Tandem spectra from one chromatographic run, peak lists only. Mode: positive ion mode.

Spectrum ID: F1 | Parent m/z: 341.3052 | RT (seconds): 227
Peak: 57.0713 / 5 | Peak: 59.0617 / 26 | Peak: 71.0857 / 7 | Peak: 91.0561 / 15 | Peak: 152.0601 / 20 | Peak: 153.0690 / 11 | Peak: 165.0762 / 8 | Peak: 215.0287 / 3
Peak: 229.0401 / 3 | Peak: 229.0518 / 10 | Peak: 259.0650 / 20 | Peak: 267.2726 / 4 | Peak: 280.9514 / 15 | Peak: 323.2485 / 12 | Peak: 341.3020 / 100

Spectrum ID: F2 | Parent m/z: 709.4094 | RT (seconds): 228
Peak: 59.0625 / 3 | Peak: 515.3334 / 11 | Peak: 535.9700 / 6 | Peak: 597.9757 / 21 | Peak: 598.0162 / 12 | Peak: 603.2896 / 4 | Peak: 613.9908 / 2 | Peak: 709.4113 / 100

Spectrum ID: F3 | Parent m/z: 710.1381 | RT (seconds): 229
Peak: 135.0607 / 37 | Peak: 175.1354 / 12 | Peak: 197.0780 / 18 | Peak: 425.3083 / 52 | Peak: 536.9735 / 5 | Peak: 537.0101 / 100 | Peak: 537.0356 / 5 | Peak: 585.8426 / 11
Peak: 598.9919 / 11 | Peak: 599.0193 / 8 | Peak: 599.0375 / 62 | Peak: 603.0695 / 5 | Peak: 615.0282 / 11 | Peak: 615.0662 / 86 | Peak: 615.0982 / 5 | Peak: 675.0655 / 23
Peak: 675.1016 / 34 | Peak: 710.1303 / 9

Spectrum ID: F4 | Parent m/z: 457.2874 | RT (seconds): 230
Peak: 235.2566 / 5 | Peak: 246.1049 / 9 | Peak: 250.9875 / 7 | Peak: 251.0054 / 2 | Peak: 256.9646 / 10 | Peak: 289.1065 / 25 | Peak: 292.9993 / 22 | Peak: 311.0105 / 5
Peak: 314.9816 / 57 | Peak: 323.2258 / 16 | Peak: 337.2414 / 11 | Peak: 345.1646 / 37 | Peak: 350.9505 / 3 | Peak: 355.2414 / 3 | Peak: 396.9825 / 36 | Peak: 397.0170 / 6
Peak: 401.2265 / 56 | Peak: 457.2893 / 100

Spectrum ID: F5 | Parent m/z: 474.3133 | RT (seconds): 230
Peak: 59.0647 / 4 | Peak: 195.0272 / 3 | Peak: 195.0430 / 8 | Peak: 289.0999 / 4 | Peak: 345.1608 / 31 | Peak: 345.1763 / 4 | Peak: 362.1844 / 4 | Peak: 401.2225 / 100
Peak: 418.2506 / 2 | Peak: 457.2827 / 92

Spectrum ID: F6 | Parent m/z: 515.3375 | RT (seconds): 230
Peak: 59.0616 / 17 | Peak: 321.2141 / 4 | Peak: 394.9878 / 14 | Peak: 455.0128 / 10 | Peak: 515.3428 / 100

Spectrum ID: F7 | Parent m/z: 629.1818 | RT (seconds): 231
Peak: 59.0633 / 59 | Peak: 223.0560 / 11 | Peak: 223.0706 / 15 | Peak: 224.0630 / 8 | Peak: 266.9972 / 29 | Peak: 267.9930 / 12 | Peak: 282.0464 / 13 | Peak: 298.0845 / 4
Peak: 341.0250 / 14 | Peak: 355.0668 / 24 | Peak: 356.0665 / 28 | Peak: 371.0994 / 24 | Peak: 372.0986 / 19 | Peak: 446.1140 / 5 | Peak: 566.9552 / 18 | Peak: 594.1094 / 6
Peak: 629.1897 / 100

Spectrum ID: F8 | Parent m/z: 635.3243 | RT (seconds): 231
Peak: 59.0656 / 4 | Peak: 163.1118 / 3 | Peak: 219.1724 / 5 | Peak: 271.2042 / 8 | Peak: 335.1848 / 4 | Peak: 467.1299 / 8 | Peak: 523.1917 / 30 | Peak: 523.2186 / 4
Peak: 577.4019 / 5 | Peak: 579.2546 / 22 | Peak: 579.2855 / 11 | Peak: 635.3284 / 100

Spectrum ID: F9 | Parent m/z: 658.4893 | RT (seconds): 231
Peak: 59.0623 / 3 | Peak: 133.0618 / 1 | Peak: 133.0813 / 3 | Peak: 177.0902 / 31 | Peak: 196.0387 / 2 | Peak: 459.2568 / 8 | Peak: 561.3939 / 3 | Peak: 598.1462 / 2
Peak: 598.3551 / 3 | Peak: 623.4238 / 3 | Peak: 641.3068 / 2 | Peak: 658.4901 / 100

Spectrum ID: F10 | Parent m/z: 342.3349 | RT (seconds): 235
Peak: 59.0617 / 3 | Peak: 167.0885 / 2 | Peak: 180.9794 / 1 | Peak: 301.1443 / 4 | Peak: 314.3309 / 1 | Peak: 325.3067 / 9 | Peak: 342.3342 / 100

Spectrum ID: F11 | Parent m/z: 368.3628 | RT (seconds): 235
Peak: 59.0630 / 100 | Peak: 101.0622 / 37 | Peak: 105.0710 / 15 | Peak: 109.0987 / 15 | Peak: 149.0264 / 32 | Peak: 221.0781 / 49 | Peak: 307.9778 / 39 | Peak: 351.2335 / 14

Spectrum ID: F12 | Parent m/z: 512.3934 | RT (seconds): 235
Peak: 89.0599 / 4 | Peak: 133.0659 / 16 | Peak: 177.0933 / 50 | Peak: 327.2038 / 46 | Peak: 402.9784 / 19 | Peak: 452.0193 / 10 | Peak: 512.3998 / 100

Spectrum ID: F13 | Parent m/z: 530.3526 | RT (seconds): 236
Peak: 116.9686 / 13 | Peak: 134.9756 / 2 | Peak: 152.9899 / 2 | Peak: 195.0364 / 100 | Peak: 407.0328 / 3

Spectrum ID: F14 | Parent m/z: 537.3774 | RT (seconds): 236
Peak: 129.0566 / 5 | Peak: 135.0592 / 63 | Peak: 195.0298 / 13 | Peak: 195.0372 / 37 | Peak: 238.9955 / 42 | Peak: 282.0558 / 23 | Peak: 299.0649 / 8 | Peak: 372.9260 / 35
Peak: 403.3018 / 100 | Peak: 403.3340 / 9 | Peak: 416.9817 / 28 | Peak: 450.9817 / 19

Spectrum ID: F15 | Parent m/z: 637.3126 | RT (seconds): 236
Peak: 59.0590 / 11 | Peak: 393.0815 / 10 | Peak: 415.0516 / 5 | Peak: 525.1675 / 6 | Peak: 525.1846 / 14 | Peak: 581.2499 / 45 | Peak: 637.3096 / 100

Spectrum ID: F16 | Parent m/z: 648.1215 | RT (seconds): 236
Peak: 73.0490 / 3 | Peak: 135.0610 / 22 | Peak: 197.0729 / 5 | Peak: 400.9726 / 6 | Peak: 401.0033 / 3 | Peak: 458.9666 / 4 | Peak: 461.9618 / 4 | Peak: 463.0067 / 25
Peak: 475.0011 / 100 | Peak: 476.9881 / 1 | Peak: 537.0211 / 94 | Peak: 553.0453 / 38 | Peak: 553.0802 / 4 | Peak: 591.8036 / 5 | Peak: 613.0814 / 29 | Peak: 631.0923 / 3
Peak: 631.1100 / 2 | Peak: 648.1212 / 40

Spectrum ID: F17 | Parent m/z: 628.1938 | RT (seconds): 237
Peak: 207.0326 / 6 | Peak: 223.0642 / 36 | Peak: 225.0427 / 4 | Peak: 241.0751 / 4 | Peak: 266.9995 / 20 | Peak: 281.0523 / 23 | Peak: 285.0102 / 7 | Peak: 297.0831 / 11
Peak: 299.0614 / 6 | Peak: 341.0186 / 22 | Peak: 355.0706 / 100 | Peak: 359.0286 / 5 | Peak: 371.1019 / 94 | Peak: 429.0894 / 21 | Peak: 445.1210 / 33 | Peak: 593.1564 / 9
Peak: 611.1680 / 7 | Peak: 628.1940 / 35

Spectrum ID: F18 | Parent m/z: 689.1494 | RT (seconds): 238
Peak: 59.0633 / 19 | Peak: 281.0601 / 15 | Peak: 341.0249 / 7 | Peak: 355.0670 / 22 | Peak: 356.0677 / 12 | Peak: 373.1029 / 5 | Peak: 400.9788 / 13 | Peak: 458.8907 / 3
Peak: 506.0871 / 26 | Peak: 522.8477 / 9 | Peak: 584.9357 / 3 | Peak: 596.8193 / 10 | Peak: 638.0856 / 48 | Peak: 654.1090 / 47 | Peak: 689.1562 / 100

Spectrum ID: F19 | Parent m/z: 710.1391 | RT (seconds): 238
Peak: 75.0266 / 3 | Peak: 100.1116 / 2 | Peak: 135.0631 / 30 | Peak: 197.0780 / 12 | Peak: 462.9981 / 4 | Peak: 525.0132 / 12 | Peak: 537.0184 / 100 | Peak: 555.0240 / 5
Peak: 555.0439 / 6 | Peak: 598.9827 / 2 | Peak: 599.0192 / 11 | Peak: 599.0393 / 27 | Peak: 615.0622 / 29 | Peak: 650.1136 / 26 | Peak: 675.0988 / 18 | Peak: 675.1165 / 8
Peak: 693.1171 / 7 | Peak: 710.1391 / 33

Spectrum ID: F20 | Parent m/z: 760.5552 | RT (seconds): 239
Peak: 148.1326 / 2 | Peak: 177.0917 / 13 | Peak: 184.0710 / 4 | Peak: 219.1814 / 5 | Peak: 221.1299 / 3 | Peak: 281.0435 / 2 | Peak: 341.0249 / 1 | Peak: 355.0735 / 2
Peak: 504.1016 / 1 | Peak: 547.3228 / 1 | Peak: 615.1819 / 1 | Peak: 631.3167 / 4 | Peak: 634.1550 / 1 | Peak: 656.1314 / 10 | Peak: 687.3790 / 6 | Peak: 700.3983 / 5
Peak: 725.1829 / 3 | Peak: 760.5558 / 100

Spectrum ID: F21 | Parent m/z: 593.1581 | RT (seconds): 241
Peak: 73.0493 / 5 | Peak: 149.0414 / 3 | Peak: 267.0009 / 17 | Peak: 281.0492 / 22 | Peak: 355.0674 / 100 | Peak: 400.9818 / 3 | Peak: 415.0369 / 11

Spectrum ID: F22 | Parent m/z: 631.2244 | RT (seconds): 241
Peak: 223.0637 / 30 | Peak: 224.0639 / 22 | Peak: 225.0618 / 23 | Peak: 268.9958 / 17 | Peak: 282.0510 / 16 | Peak: 283.0490 / 16 | Peak: 355.0705 / 38 | Peak: 356.0715 / 71
Peak: 357.0684 / 87 | Peak: 358.0682 / 91 | Peak: 371.1018 / 36 | Peak: 372.1026 / 82 | Peak: 373.0991 / 94 | Peak: 374.0999 / 100 | Peak: 432.0862 / 25 | Peak: 447.1187 / 22
Peak: 448.1154 / 46 | Peak: 596.1569 / 22

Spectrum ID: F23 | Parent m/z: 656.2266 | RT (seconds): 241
Peak: 177.1281 / 16 | Peak: 371.0952 / 11 | Peak: 445.1223 / 17 | Peak: 532.0185 / 9 | Peak: 552.0527 / 14 | Peak: 583.2386 / 19 | Peak: 638.3190 / 15 | Peak: 639.3311 / 40
Peak: 656.2364 / 100

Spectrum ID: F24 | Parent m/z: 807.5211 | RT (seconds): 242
Peak: 116.9699 / 6 | Peak: 134.9814 / 3 | Peak: 195.0366 / 100 | Peak: 196.0377 / 10 | Peak: 219.1745 / 13 | Peak: 304.0756 / 3 | Peak: 683.1985 / 3 | Peak: 747.2795 / 3
Peak: 807.5249 / 65

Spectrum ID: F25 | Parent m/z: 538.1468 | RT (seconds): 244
Peak: 191.0015 / 2 | Peak: 207.0326 / 31 | Peak: 209.0129 / 5 | Peak: 223.0638 / 89 | Peak: 225.0433 / 18 | Peak: 227.0238 / 1 | Peak: 265.0196 / 3 | Peak: 281.0516 / 100
Peak: 283.0327 / 1 | Peak: 297.0826 / 21 | Peak: 299.0623 / 38 | Peak: 326.9664 / 2 | Peak: 341.0228 / 1 | Peak: 400.9870 / 1 | Peak: 415.0355 / 2 | Peak: 503.1039 / 8
Peak: 521.1186 / 30 | Peak: 538.1439 / 21

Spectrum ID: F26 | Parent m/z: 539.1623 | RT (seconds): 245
Peak: 207.0320 / 34 | Peak: 208.0357 / 25 | Peak: 209.0147 / 4 | Peak: 210.0148 / 5 | Peak: 223.0636 / 94 | Peak: 224.0645 / 81 | Peak: 225.0428 / 20 | Peak: 226.0446 / 20
Peak: 265.0216 / 4 | Peak: 281.0505 / 76 | Peak: 282.0524 / 100 | Peak: 297.0818 / 22 | Peak: 298.0818 / 28 | Peak: 299.0603 / 30 | Peak: 300.0612 / 40 | Peak: 504.1144 / 18
Peak: 522.1190 / 61 | Peak: 522.1827 / 7

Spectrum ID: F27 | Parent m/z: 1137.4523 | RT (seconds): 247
Peak: 59.0623 / 2 | Peak: 195.0351 / 12 | Peak: 253.0884 / 31 | Peak: 885.3970 / 1 | Peak: 886.3874 / 1 | Peak: 907.3527 / 2 | Peak: 907.3820 / 3 | Peak: 908.3456 / 3
Peak: 943.4233 / 100 | Peak: 1075.3059 / 1 | Peak: 1079.3711 / 4 | Peak: 1079.4100 / 5 | Peak: 1137.4391 / 22 | Peak: 1137.4691 / 6

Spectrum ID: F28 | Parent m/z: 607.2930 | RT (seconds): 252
Peak: 59.0626 / 3 | Peak: 217.0188 / 46 | Peak: 413.2672 / 100 | Peak: 414.2322 / 6 | Peak: 562.9478 / 4 | Peak: 607.2902 / 44

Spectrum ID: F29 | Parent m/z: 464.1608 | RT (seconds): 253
Peak: 73.0495 / 4 | Peak: 207.0317 / 18 | Peak: 207.0659 / 6 | Peak: 209.0487 / 4 | Peak: 223.0643 / 36 | Peak: 225.0430 / 7 | Peak: 265.0272 / 8 | Peak: 267.0004 / 21
Peak: 268.9780 / 5 | Peak: 281.0495 / 38 | Peak: 285.0121 / 7 | Peak: 285.1444 / 4 | Peak: 297.0814 / 5 | Peak: 299.0681 / 10 | Peak: 343.0147 / 8 | Peak: 355.0707 / 100
Peak: 357.0847 / 20 | Peak: 464.1658 / 20

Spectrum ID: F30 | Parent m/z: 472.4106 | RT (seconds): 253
Peak: 59.0637 / 92 | Peak: 195.0348 / 8 | Peak: 206.1487 / 1 | Peak: 349.8843 / 3 | Peak: 352.2775 / 6 | Peak: 355.0710 / 2 | Peak: 411.9791 / 5 | Peak: 413.2659 / 31
Peak: 414.2696 / 16 | Peak: 470.8782 / 4 | Peak: 472.4065 / 100

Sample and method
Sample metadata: run type: pooled QC; method: positive ion mode
Dataset: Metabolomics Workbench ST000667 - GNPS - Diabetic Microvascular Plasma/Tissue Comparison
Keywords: Metabolomics Workbench, ST000667, MS analysis
Accession: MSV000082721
